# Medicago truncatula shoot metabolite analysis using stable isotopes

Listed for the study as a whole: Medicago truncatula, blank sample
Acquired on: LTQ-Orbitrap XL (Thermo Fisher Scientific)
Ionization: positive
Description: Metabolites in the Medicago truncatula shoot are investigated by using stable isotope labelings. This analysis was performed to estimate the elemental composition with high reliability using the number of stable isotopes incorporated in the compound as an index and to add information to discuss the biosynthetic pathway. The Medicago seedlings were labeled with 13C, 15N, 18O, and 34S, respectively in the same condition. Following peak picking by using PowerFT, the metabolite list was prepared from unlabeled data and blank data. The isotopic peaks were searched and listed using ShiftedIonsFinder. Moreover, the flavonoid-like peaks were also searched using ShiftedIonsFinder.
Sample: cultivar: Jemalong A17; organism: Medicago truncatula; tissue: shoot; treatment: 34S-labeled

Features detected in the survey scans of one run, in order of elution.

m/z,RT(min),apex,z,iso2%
218.102,21.35,5.4e5,1,-
219.102,21.35,1.8e5,-,-
374.229,21.39,4.7e5,1,-
530.213,21.39,3.1e5,1,-
523.145,21.39,2.4e5,-,-
512.203,21.39,1.9e5,1,-
540.244,21.39,1.8e5,1,-
709.198,21.39,1.2e5,1,-
405.129,21.39,1.1e5,-,-
216.065,21.42,6.4e5,2,-
231.050,21.42,2.9e5,-,-
397.186,21.42,2.3e5,-,-
576.265,21.42,2.0e5,1,-
431.123,21.42,1.6e5,-,-
888.350,21.42,1.5e5,1,-
357.154,21.42,1.5e5,-,-
559.239,21.42,1.5e5,-,-
105.018,21.42,1.2e5,-,-
438.233,21.42,1.1e5,-,-
581.221,21.42,1.1e5,-,-
127.112,21.42,1.0e5,-,-
450.161,21.45,2.2e5,-,-
274.069,21.48,3.8e5,1,-
433.134,21.48,2.1e5,-,-
104.034,21.48,1.1e5,-,-
303.191,21.48,1.0e5,-,-
564.359,21.52,1.1e5,-,-
453.233,21.52,1.0e5,1,-
211.542,21.55,6.3e5,2,-
365.084,21.55,6.3e5,1,-
495.184,21.55,3.5e5,1,-
207.138,21.55,2.9e5,1,-
256.078,21.55,1.4e5,-,-
200.034,21.55,1.3e5,-,-
276.144,21.55,1.2e5,-,-
455.191,21.55,1.2e5,1,-
457.207,21.59,5.0e5,1,-
629.242,21.59,4.4e5,1,-
475.217,21.59,3.7e5,1,-
490.228,21.59,3.1e5,1,-
469.264,21.59,2.8e5,1,-
438.197,21.59,2.3e5,-,-
556.260,21.59,1.7e5,-,-
408.186,21.59,1.6e5,-,-
323.107,21.59,1.2e5,-,-
443.152,21.59,1.2e5,-,-
439.196,21.59,1.1e5,-,-
314.102,21.59,1.1e5,-,-
413.143,21.59,1.0e5,-,-
384.186,21.62,3.3e5,-,-
389.142,21.62,2.3e5,-,-
521.223,21.62,1.4e5,-,-
847.372,21.62,1.2e5,-,-
500.195,21.62,1.0e5,-,-
367.160,21.62,1.0e5,-,-
349.149,21.65,3.4e5,1,13
705.274,21.65,3.3e5,1,-
431.155,21.65,2.9e5,1,-
448.182,21.65,2.4e5,-,-
468.244,21.65,2.4e5,1,-
175.039,21.65,1.8e5,2,-
381.248,21.65,1.8e5,1,-
361.123,21.65,1.5e5,2,-
166.034,21.65,1.4e5,-,-
134.045,21.65,1.3e5,-,-
234.076,21.65,1.2e5,-,-
425.202,21.65,1.2e5,-,-
453.137,21.65,1.2e5,-,-
436.181,21.65,1.2e5,-,-
186.547,21.65,1.1e5,-,-
423.163,21.69,5.3e5,1,-
402.140,21.69,2.9e5,1,-
401.181,21.69,2.6e5,1,-
289.165,21.69,2.3e5,-,-
506.224,21.69,2.1e5,1,-
471.186,21.69,1.6e5,-,-
536.201,21.69,1.1e5,-,-
511.179,21.69,1.0e5,-,-
342.212,21.71,7.3e5,1,-
370.244,21.71,6.0e5,1,-
439.128,21.71,3.7e5,1,-
163.133,21.71,3.6e5,-,-
485.133,21.71,1.8e5,-,-
385.186,21.74,1.4e5,1,-
369.152,21.77,5.1e5,1,-
651.266,21.77,5.0e5,1,-
417.118,21.77,2.2e5,-,-
167.107,21.77,2.0e5,1,-
185.117,21.77,1.9e5,1,-
213.575,21.77,1.4e5,-,-
121.101,21.77,1.1e5,-,-
182.081,21.80,6.6e5,1,-
343.127,21.80,5.5e5,1,-
572.188,21.80,5.5e5,1,-
303.134,21.80,4.8e5,1,-
200.563,21.80,2.6e5,-,-
209.568,21.80,1.0e5,-,-
512.203,21.83,4.2e5,1,-
184.097,21.83,1.1e5,-,-
405.151,21.86,2.9e5,1,-
410.106,21.86,1.8e5,-,-
469.265,21.86,1.5e5,-,-
374.145,21.86,1.5e5,-,-
370.113,21.86,1.4e5,-,-
549.124,21.89,6.4e5,1,-
337.113,21.89,2.5e5,-,-
516.198,21.89,1.8e5,1,-
708.253,21.89,1.6e5,1,-
225.070,21.89,1.4e5,-,-
452.213,21.89,1.4e5,-,-
361.139,21.89,1.4e5,-,-
428.213,21.93,6.1e5,1,-
329.160,21.93,5.9e5,1,-
393.176,21.93,4.9e5,1,-
433.168,21.93,4.3e5,-,-
624.287,21.93,2.4e5,-,-
445.171,21.93,2.0e5,1,-
347.170,21.93,1.8e5,-,-
355.173,21.93,1.2e5,-,-
408.187,21.96,3.3e5,1,-
355.139,21.96,2.4e5,-,-
413.142,21.96,2.2e5,-,-
418.171,21.96,1.7e5,-,-
188.128,21.96,1.2e5,-,-
323.160,21.96,1.0e5,-,-
125.096,21.96,1.0e5,-,-
471.135,22.00,3.0e5,-,-
339.092,22.00,2.8e5,-,-
546.209,22.00,2.3e5,1,-
519.317,22.00,1.4e5,1,-
321.082,22.00,1.2e5,-,-
475.218,22.04,4.7e5,1,-
621.237,22.04,4.1e5,-,-
457.207,22.04,3.9e5,1,-
319.104,22.04,3.4e5,2,-
497.200,22.04,3.0e5,1,-
574.203,22.04,1.5e5,1,-
693.237,22.04,1.4e5,-,-
207.138,22.04,1.2e5,-,-
538.229,22.07,2.1e5,1,-
209.154,22.07,2.0e5,-,-
514.219,22.07,1.9e5,-,-
548.307,22.07,1.2e5,-,-
572.188,22.07,1.1e5,-,-
271.102,22.11,6.5e5,2,-
469.182,22.11,4.6e5,1,-
544.229,22.11,2.6e5,1,-
371.207,22.11,2.5e5,1,-
486.209,22.11,2.2e5,-,-
491.164,22.11,1.6e5,-,-
553.203,22.11,1.3e5,1,-
428.213,22.14,4.9e5,1,-
355.124,22.14,1.5e5,-,-
147.138,22.14,1.4e5,-,-
973.464,22.14,1.2e5,-,-
305.077,22.14,1.1e5,-,-
476.192,22.17,5.8e5,1,-
314.139,22.17,5.5e5,1,-
498.174,22.17,2.5e5,1,-
594.255,22.17,1.3e5,-,-
455.249,22.20,5.6e5,-,-
472.276,22.20,4.7e5,1,-
425.202,22.20,4.3e5,1,-
399.186,22.20,3.3e5,-,-
373.149,22.20,1.8e5,1,-
477.231,22.20,1.6e5,-,-
450.197,22.20,1.6e5,-,-
447.184,22.20,1.5e5,-,-
247.101,22.20,1.4e5,-,-
217.073,22.23,6.6e5,2,-
473.202,22.23,4.5e5,1,-
579.135,22.23,3.7e5,1,-
249.060,22.23,2.3e5,1,-
433.138,22.23,1.8e5,1,-
789.376,22.23,1.2e5,1,-
806.402,22.23,1.2e5,-,-
129.127,22.23,1.1e5,-,-
603.229,22.27,3.4e5,1,-
634.307,22.27,3.2e5,1,-
231.050,22.27,2.7e5,1,-
714.333,22.27,2.1e5,-,-
679.369,22.27,1.9e5,1,-
617.281,22.27,1.7e5,-,-
715.327,22.27,1.4e5,-,-
455.191,22.27,1.3e5,1,-
639.263,22.27,1.2e5,-,-
858.449,22.27,1.2e5,1,-
127.039,22.27,1.2e5,-,-
517.316,22.27,1.2e5,1,-
359.170,22.27,1.1e5,-,-
200.563,22.27,1.1e5,-,-
303.134,22.27,1.1e5,-,-
440.249,22.27,1.0e5,-,-
379.100,22.30,5.7e5,1,-
343.126,22.30,3.0e5,-,-
182.081,22.30,1.8e5,-,-
198.036,22.30,1.7e5,2,-
371.207,22.30,1.6e5,-,-
697.307,22.30,1.5e5,1,-
218.549,22.30,1.3e5,-,-
674.175,22.30,1.2e5,-,-
230.102,22.30,1.2e5,-,-
339.107,22.30,1.1e5,-,-
461.108,22.30,1.1e5,-,-
855.401,22.30,1.1e5,-,-
872.428,22.30,1.1e5,-,-
522.291,22.30,1.0e5,-,-
405.129,22.33,2.2e5,1,-
289.176,22.33,1.1e5,-,-
124.076,22.33,1.1e5,-,-
517.171,22.36,3.7e5,1,-
305.150,22.36,2.8e5,-,-
552.208,22.36,2.3e5,-,-
355.118,22.36,1.3e5,-,-
609.145,22.39,2.3e5,1,-
383.181,22.43,1.5e5,-,-
410.107,22.43,1.4e5,-,-
452.213,22.43,1.3e5,-,-
544.229,22.46,3.8e5,1,-
492.244,22.46,2.7e5,1,-
548.224,22.46,1.7e5,1,-
512.203,22.46,1.6e5,-,-
475.218,22.46,1.4e5,-,-
497.200,22.46,1.2e5,-,-
478.265,22.46,1.1e5,-,-
354.176,22.50,5.5e5,1,-
359.131,22.50,3.3e5,1,-
208.565,22.50,1.9e5,2,-
709.198,22.50,1.6e5,-,-
127.112,22.50,1.2e5,-,-
527.246,22.54,7.0e5,1,-
366.176,22.54,6.2e5,1,-
272.109,22.54,3.7e5,2,-
371.131,22.54,3.4e5,1,-
214.565,22.54,2.3e5,-,-
477.139,22.54,1.3e5,-,-
635.309,22.54,1.2e5,-,-
373.222,22.54,1.1e5,-,-
145.122,22.57,1.9e5,-,-
573.238,22.57,1.9e5,2,-
1089.512,22.57,1.8e5,1,-
394.179,22.57,1.2e5,-,-
1124.549,22.57,1.1e5,1,-
530.214,22.61,1.6e5,-,-
521.332,22.61,1.3e5,-,-
184.003,22.61,1.2e5,-,-
412.181,22.65,4.1e5,1,-
181.122,22.65,2.3e5,1,-
783.177,22.65,2.0e5,1,-
417.137,22.65,1.6e5,-,-
306.191,22.65,1.2e5,1,-
445.171,22.72,3.0e5,-,-
299.160,22.72,1.5e5,-,-
462.197,22.72,1.4e5,-,-
234.076,22.72,1.1e5,-,-
613.307,22.72,1.1e5,1,-
175.039,22.72,9.9e4,-,-
473.202,22.75,4.8e5,1,-
455.191,22.75,2.6e5,1,-
665.246,22.75,1.5e5,-,-
957.469,22.75,1.4e5,1,-
769.198,22.75,1.4e5,-,-
495.184,22.75,1.3e5,-,-
711.288,22.75,1.0e5,1,-
379.150,22.79,5.9e5,1,-
384.187,22.79,1.6e5,1,-
989.496,22.79,1.5e5,1,-
391.194,22.79,1.3e5,-,-
395.191,22.83,5.5e5,1,-
417.173,22.83,1.3e5,-,-
609.218,22.86,5.8e5,1,-
626.245,22.86,5.1e5,1,-
697.308,22.86,4.8e5,1,-
631.200,22.86,2.0e5,1,-
324.086,22.86,1.9e5,2,-
219.102,22.86,1.1e5,-,-
347.149,22.86,1.0e5,-,-
145.122,22.89,4.2e5,-,-
933.373,22.89,3.6e5,1,-
605.317,22.89,2.4e5,1,-
564.196,22.89,2.2e5,1,-
697.272,22.89,1.8e5,-,-
667.298,22.89,1.5e5,-,-
236.578,22.89,1.4e5,2,-
311.097,22.89,1.2e5,-,-
216.065,22.92,7.0e5,2,-
438.234,22.92,5.9e5,-,-
375.165,22.92,5.3e5,1,-
431.123,22.92,2.3e5,1,-
505.134,22.92,1.7e5,1,-
431.131,22.92,1.3e5,-,-
109.101,22.92,1.1e5,-,-
161.154,22.94,6.0e5,1,-
360.184,22.94,5.7e5,1,-
699.288,22.94,4.5e5,1,7
105.091,22.94,4.1e5,-,-
878.460,22.94,1.3e5,-,-
314.139,22.94,1.3e5,-,-
651.266,22.94,1.2e5,1,-
512.203,22.94,1.1e5,1,-
254.109,22.98,7.0e5,2,-
274.623,22.98,3.6e5,2,-
329.160,22.98,3.3e5,1,-
954.549,22.98,3.1e5,-,-
323.207,22.98,3.0e5,-,-
267.144,22.98,2.6e5,-,-
347.170,22.98,2.5e5,-,-
488.238,22.98,2.5e5,-,-
167.107,22.98,1.8e5,-,-
553.217,22.98,1.7e5,-,-
364.197,22.98,1.6e5,-,-
263.114,22.98,1.3e5,-,-
213.576,22.98,1.1e5,-,-
185.117,22.98,1.0e5,-,-
813.188,23.01,3.5e5,1,10
248.113,23.01,1.5e5,-,-
433.241,23.01,1.4e5,-,-
321.145,23.05,1.2e5,-,-
430.171,23.08,2.3e5,-,-
619.203,23.08,1.8e5,1,-
654.240,23.08,1.6e5,-,-
395.134,23.08,1.4e5,-,-
686.266,23.08,1.0e5,1,-
435.126,23.08,1.0e5,-,-
467.249,23.11,6.0e5,1,-
422.229,23.11,3.2e5,1,-
399.153,23.11,2.4e5,1,-
377.171,23.11,1.5e5,-,-
394.197,23.11,9.9e4,-,-
438.234,23.15,6.2e5,1,-
145.122,23.15,5.5e5,1,-
665.282,23.15,5.3e5,1,-
375.165,23.15,4.5e5,-,-
357.155,23.15,2.5e5,1,-
431.123,23.15,1.8e5,-,-
236.578,23.15,1.6e5,-,-
521.332,23.15,1.3e5,1,-
791.321,23.15,1.3e5,-,-
127.112,23.15,1.2e5,-,-
785.344,23.15,1.1e5,-,-
622.271,23.17,5.3e5,1,5
207.138,23.17,2.9e5,1,-
473.202,23.17,2.8e5,1,-
572.292,23.17,2.0e5,1,-
627.226,23.17,1.9e5,1,-
225.149,23.17,1.9e5,-,-
940.369,23.17,1.3e5,-,-
662.323,23.17,1.3e5,1,-
548.201,23.17,1.2e5,1,-
322.099,23.17,1.1e5,2,-
472.190,23.20,3.7e5,-,-
354.176,23.20,3.4e5,1,-
555.265,23.20,2.9e5,1,-
359.131,23.20,2.1e5,-,-
493.168,23.20,1.7e5,1,-
711.288,23.20,1.6e5,1,-
208.565,23.20,1.4e5,-,-
391.196,23.20,1.1e5,-,-
445.171,23.20,1.1e5,-,-
341.138,23.23,1.8e5,-,-
538.229,23.23,1.4e5,-,-
395.191,23.34,6.4e5,1,-
624.229,23.34,3.3e5,1,-
769.198,23.34,2.8e5,1,-
493.134,23.34,2.7e5,1,-
377.181,23.34,2.3e5,1,-
203.121,23.34,2.1e5,1,-
417.173,23.34,1.4e5,-,-
629.184,23.34,1.2e5,-,-
559.181,23.34,1.2e5,-,-
589.192,23.37,4.6e5,1,-
475.218,23.37,1.8e5,1,-
484.239,23.37,1.4e5,-,-
471.118,23.37,1.1e5,-,-
639.229,23.37,1.1e5,-,-
1121.574,23.37,1.1e5,1,-
455.249,23.37,1.1e5,-,-
656.255,23.37,1.0e5,-,-
753.166,23.40,6.9e5,1,9
455.153,23.40,5.8e5,-,-
236.062,23.40,2.7e5,2,-
379.139,23.40,1.9e5,1,-
430.244,23.40,1.2e5,-,-
209.154,23.43,5.8e5,1,-
361.139,23.43,5.5e5,1,-
393.188,23.43,4.2e5,1,-
416.264,23.43,2.0e5,1,-
689.280,23.43,1.7e5,1,-
397.149,23.43,1.5e5,1,-
191.143,23.43,1.3e5,-,-
225.594,23.43,1.2e5,-,-
723.334,23.43,1.0e5,-,-
327.132,23.46,4.0e5,1,-
631.274,23.46,2.1e5,-,-
378.166,23.46,1.6e5,-,-
682.261,23.46,1.6e5,1,-
153.127,23.46,1.4e5,-,-
350.207,23.46,1.3e5,-,-
555.265,23.46,1.1e5,-,-
287.139,23.46,1.1e5,-,-
